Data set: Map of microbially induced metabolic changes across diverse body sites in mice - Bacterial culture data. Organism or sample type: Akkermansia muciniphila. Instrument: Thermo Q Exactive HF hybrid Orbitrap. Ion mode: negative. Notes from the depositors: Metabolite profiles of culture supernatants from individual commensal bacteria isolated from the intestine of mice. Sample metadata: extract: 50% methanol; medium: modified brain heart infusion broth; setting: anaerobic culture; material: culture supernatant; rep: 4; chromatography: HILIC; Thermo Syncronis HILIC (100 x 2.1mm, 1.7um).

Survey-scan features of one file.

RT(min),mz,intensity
8.49,132.923,7.1e3
8.51,395.203,4.3e4
8.51,373.207,3.1e4
8.51,175.957,2.9e4
8.51,114.934,2.5e4
8.51,219.061,2.2e4
8.51,324.166,1.4e4
8.51,311.036,1.4e4
8.51,169.952,1.3e4
8.51,368.192,1.1e4
8.51,357.224,9.5e3
8.51,262.103,9.3e3
8.51,587.266,8.5e3
8.52,336.857,6.2e4
8.52,136.909,6.0e4
8.52,128.877,4.6e4
8.52,188.932,3.7e4
8.52,258.914,3.4e4
8.52,259.103,3.1e4
8.52,182.896,2.9e4
8.52,144.943,2.9e4
8.52,90.933,2.4e4
8.52,390.869,1.9e4
8.52,138.906,1.9e4
8.52,100.952,1.6e4
8.52,326.168,1.6e4
8.52,191.928,1.5e4
8.52,174.864,1.2e4
8.52,147.938,1.2e4
8.52,163.897,9.7e3
8.52,304.114,6.6e3
8.53,524.245,5.2e4
8.53,164.835,4.3e4
8.53,358.106,2.8e4
8.53,88.040,2.4e4
8.53,218.077,2.2e4
8.53,329.218,2.1e4
8.53,343.233,1.3e4
8.53,433.156,1.1e4
8.53,396.187,8.0e3
8.53,285.101,6.3e3
8.55,334.124,5.5e4
8.55,354.177,4.5e4
8.55,315.202,2.7e4
8.55,257.124,2.3e4
8.55,135.894,1.6e4
8.55,559.234,1.0e4
8.55,346.054,9.2e3
8.55,387.234,6.7e3
8.56,136.891,5.1e4
8.56,260.087,3.4e4
8.56,78.959,1.1e4
8.56,543.687,1.0e4
8.56,290.098,9.6e3
8.56,238.993,8.0e3
8.57,117.928,6.1e4
8.57,253.129,5.3e4
8.57,575.229,4.5e4
8.57,222.049,2.6e4
8.57,359.228,2.4e4
8.57,415.229,1.4e4
8.57,253.986,1.4e4
8.57,171.910,1.2e4
8.57,155.059,8.5e3
8.58,156.077,5.3e4
8.58,673.266,4.7e4
8.58,257.065,2.4e4
8.58,423.161,2.3e4
8.58,100.914,2.0e4
8.58,115.897,1.8e4
8.58,420.233,1.4e4
8.58,333.140,1.2e4
8.58,373.219,1.0e4
8.58,203.931,8.8e3
8.58,204.926,8.6e3
8.58,215.066,6.3e3
8.60,219.109,5.2e4
8.60,174.933,1.2e4
8.60,84.938,1.1e4
8.60,400.229,7.4e3
8.61,261.071,4.9e4
8.61,488.198,4.4e4
8.61,312.153,2.2e4
8.61,344.090,1.8e4
8.61,308.160,1.3e4
8.61,502.250,1.2e4
8.61,243.061,1.0e4
8.61,233.930,9.1e3
8.61,401.213,7.6e3
8.62,119.034,5.1e4
8.62,306.093,4.7e4
8.62,228.020,4.0e4
8.62,203.928,3.9e4
8.62,194.905,3.6e4
8.62,301.187,3.2e4
8.62,161.045,3.0e4
8.62,90.027,2.6e4
8.62,386.239,2.6e4
8.62,147.066,2.4e4
8.62,84.990,2.4e4
